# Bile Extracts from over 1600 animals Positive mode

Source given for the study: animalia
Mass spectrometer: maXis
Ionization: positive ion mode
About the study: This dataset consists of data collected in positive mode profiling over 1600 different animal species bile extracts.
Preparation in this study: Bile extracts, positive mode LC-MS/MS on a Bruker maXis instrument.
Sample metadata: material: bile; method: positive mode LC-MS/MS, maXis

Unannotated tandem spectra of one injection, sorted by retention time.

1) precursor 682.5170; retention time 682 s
main peaks	682.5117
other peaks	135.0051 158.9638 175.0202 226.9529 270.9811 271.9789 296.1620 314.1822 679.6409

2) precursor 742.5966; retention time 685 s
main peaks	200.9495 674.6002 675.6063
other peaks	134.9962 135.1141 226.9488 268.9362 270.9749 296.0113 299.0613 301.2269 336.8791 336.9189 362.9269 377.2091 404.9238 441.3637 472.9069 599.4937 671.6118 674.4470 675.5125 676.5608 676.6282 677.5460 677.6156 678.6301

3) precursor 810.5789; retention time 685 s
main peaks	226.9505 674.6028 675.6129
other peaks	134.9988 158.9608 167.9859 175.0389 200.9469 204.0582 227.1080 261.0925 268.9688 270.9756 301.2005 336.8870 336.9343 404.9106 474.9510 670.6034 671.5934 674.4502 675.5396 676.5601 676.6087 751.4704 807.3290

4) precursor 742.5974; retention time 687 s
main peaks	674.6069 675.6096
other peaks	133.9952 135.0001 158.9583 200.0776 200.9483 202.9753 226.9363 265.9526 270.9766 313.2586 336.9134 377.2331 461.1696 472.9054 600.5338 670.6159 671.6099 672.6129 673.6081 674.4697 676.6066 677.4882 677.5896 677.6672 696.5249 696.5691 713.0832

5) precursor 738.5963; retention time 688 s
main peaks	670.6125 671.6171 674.6085
other peaks	135.0038 158.9637 174.9642 203.0043 226.9551 244.0267 270.9911 352.3251 367.2437 368.2412 599.5079 670.4510 670.5067 671.4511 671.4922 672.6160 673.6240 674.4562 675.6138 735.5056 735.5648 735.6060 736.5947

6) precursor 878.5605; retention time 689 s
main peaks	158.9627 226.9493
other peaks	158.8842 176.0633 197.0159 200.9489 205.0811 268.9508 270.9732 336.9206 362.9259 404.9172 670.5859 674.6143 675.6182 676.6154

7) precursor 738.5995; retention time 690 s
main peaks	670.6132 671.6131 674.5971
other peaks	158.9641 226.9510 329.2430 330.1725 349.2113 358.3046 366.2760 367.2413 368.2457 670.4036 670.4843 672.6152 673.5992 674.5169 735.6044 736.5928 736.6742

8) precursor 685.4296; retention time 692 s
main peaks	685.4270
other peaks	135.0089 135.0804 226.9553 249.0276 280.9925 296.1607 367.3416 402.2451 406.3253 682.4798 682.5275 683.4789 683.5142

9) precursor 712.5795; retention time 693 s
main peaks	644.5312 644.5922 645.5899
other peaks	95.0847 147.1115 150.1010 158.9208 158.9662 201.8820 219.2104 226.9532 326.2841 342.2003 343.2104 378.9607 644.4497 645.3314 645.5357 646.6078

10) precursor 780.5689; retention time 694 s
main peaks	644.5856 645.5981
other peaks	162.0280 184.0715 226.9487 270.9795 271.9753 280.3220 411.2000 438.2002 644.4172 645.4858 646.5350 646.6013

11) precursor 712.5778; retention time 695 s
main peaks	644.5897 645.5960
other peaks	121.0616 200.9583 222.1432 226.9440 268.2634 281.2793 342.2027 369.3343 425.2459 438.1832 446.4076 644.4268 644.4880 645.4564 646.5903 647.5837 647.6290 708.6302 710.5681

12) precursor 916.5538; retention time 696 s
main peaks	158.9630 226.9520
other peaks	107.9702 226.8827 226.9142 227.9562 270.9797 294.9379 299.1801 341.0420 437.0462 506.9663 644.5844 645.6166 646.5875 648.4573 784.4899 845.4903

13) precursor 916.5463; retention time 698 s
main peaks	158.9660 226.9513
other peaks	167.9810 177.0522 226.8898 294.9305 294.9518 362.9260 409.1663 446.9548 644.5732 645.5734 645.6144 852.5583 913.6913 913.7537

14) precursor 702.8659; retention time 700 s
main peaks	184.0723 226.9509
other peaks	158.9651 227.9543 228.9623 291.1343 294.9375 335.1944 335.2237 362.8784 362.9304

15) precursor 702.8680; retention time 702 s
main peaks	158.9682 184.0735 226.9525
other peaks	125.0011 184.0266 185.0730 226.8720 227.9506 294.9061 294.9384 335.2188 362.9222 429.0010

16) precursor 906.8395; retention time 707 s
main peaks	226.9515 362.9296 430.9099
other peaks	105.0708 158.9660 294.9281 362.8586 498.8902 498.9179 566.4219 566.8795 634.9014 839.0175 840.8400

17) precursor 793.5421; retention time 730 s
main peaks	146.9820 542.4907 543.4919 666.4856 667.4790 725.5548 726.5571
other peaks	107.9662 158.9648 163.9778 184.0697 200.9526 216.9155 226.9537 243.9517 280.2527 294.9253 320.8552 407.8036 430.9248 502.4883 543.3649 543.4223 544.5002 613.4411 613.5005 648.5082 649.5134 651.4908 651.5422 652.5357 658.5872 666.3495 668.4879 725.4197 727.5485

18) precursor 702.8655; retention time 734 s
main peaks	184.0723 226.9508
other peaks	124.9993 158.9639 185.0752 200.9504 227.9553 294.9398 362.9269 430.9083

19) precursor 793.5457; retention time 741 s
main peaks	146.9797 184.0687 542.4932 543.4958 666.4761 667.4525 667.4977 725.5563 726.5671
other peaks	111.1140 158.9622 198.9771 199.1523 200.9501 226.9503 238.9105 252.8893 256.2620 322.8793 336.8864 336.9240 398.0898 406.8013 413.9505 520.5174 544.4929 613.4692 648.4811 651.5416 652.5295 666.3950 668.4744 725.4536 727.5192 727.5601 737.4614

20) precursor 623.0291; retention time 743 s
main peaks	393.9717 477.9829 540.0071 558.0165 623.0314
other peaks	125.9914 245.9392 248.9760 267.9428 269.9391 280.8985 287.9518 288.9188 289.9466 291.9332 329.9588 331.9531 333.9386 349.9664 351.9543 352.9436 353.9500 373.9607 395.9689 411.9833 413.9792 415.9269 415.9726 455.9622 455.9848 457.9950 475.9314 475.9953 478.9882 539.9021 541.0151

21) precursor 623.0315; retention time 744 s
main peaks	393.9698 455.9825 477.9858 540.0053 558.0150 623.0339
other peaks	125.9921 168.0005 245.9278 248.9773 287.9559 289.9424 291.9380 309.9307 329.9563 331.9464 333.9362 333.9607 351.9228 351.9654 352.9410 353.9584 354.9409 373.9626 391.9824 393.8983 395.9607 413.9758 415.9686 457.9745 475.9901 477.0039 478.9910 540.9977 557.8978 559.0098

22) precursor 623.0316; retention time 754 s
main peaks	393.9707 455.9876 475.9950 477.9891 540.0059 558.0173 623.0332
other peaks	125.9908 204.9738 245.9316 247.9317 248.9729 269.9330 287.9487 289.9418 290.9300 291.9310 309.9551 311.9441 329.9543 331.9530 333.9521 349.9609 351.9624 352.9378 353.9559 373.9592 391.9750 411.9823 413.9776 414.9674 415.9731 457.9830 478.9870 541.0038 559.0215

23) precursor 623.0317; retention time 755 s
main peaks	393.9708 455.9867 475.9900 477.9877 540.0070 558.0155 623.0311
other peaks	125.9912 245.9372 247.9338 248.9817 267.9349 269.9369 274.9376 287.9472 289.9425 290.9248 291.9340 329.9617 331.9531 333.9531 349.9702 351.9607 352.9417 353.9543 373.9651 395.9698 413.9782 415.9746 416.9602 457.9839 477.0101 478.9862 494.0148 541.0123 559.0165

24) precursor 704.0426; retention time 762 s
main peaks	184.0713 644.0109
other peaks	185.0767 247.0505 492.4576 643.9009 645.0152

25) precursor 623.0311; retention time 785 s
main peaks	393.9694 455.9861 475.9951 477.9895 540.0062 558.0176 623.0317
other peaks	125.9938 247.9324 248.9790 269.9343 287.9467 289.9419 290.9256 291.9409 309.9563 329.9556 331.9538 333.9501 349.9636 351.9599 352.9456 353.9586 354.9339 373.9599 395.9704 413.9773 414.9715 415.9716 416.9528 457.9810 478.9815 541.0115 559.0205 602.0245

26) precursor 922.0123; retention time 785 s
main peaks	922.0021
other peaks	301.1327 644.0530

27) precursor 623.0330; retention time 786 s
main peaks	393.9716 455.9854 475.9940 477.9904 540.0066 558.0171 623.0314
other peaks	125.9945 245.9365 269.9359 287.9483 289.9472 290.9255 292.9264 311.9440 329.9611 331.9521 333.9405 351.9604 352.9387 353.9568 373.9654 391.9780 395.9694 411.9808 413.9763 415.9720 416.9798 457.9850 477.0021 478.9903 541.0098

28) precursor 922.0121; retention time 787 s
main peaks	922.0131
other peaks	158.9449 301.1429 677.9660

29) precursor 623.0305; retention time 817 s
main peaks	393.9703 455.9869 475.9923 477.9880 540.0074 558.0174 623.0323
other peaks	125.9928 245.9407 248.9763 267.9419 269.9378 287.9500 289.9434 290.9235 291.9409 309.9520 311.9460 329.9599 331.9546 333.9484 351.9590 352.9463 353.9544 354.9411 373.9678 395.9673 413.9782 415.9707 416.9638 457.9831 478.9897 541.0125 559.0135

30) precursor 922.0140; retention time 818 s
main peaks	922.0152
other peaks	297.9901 302.1331 643.9257

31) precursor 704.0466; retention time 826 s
main peaks	644.0153 645.0162
other peaks	273.9702 321.9514 350.9324 582.0400 601.9435 602.0106 643.9254 644.1158
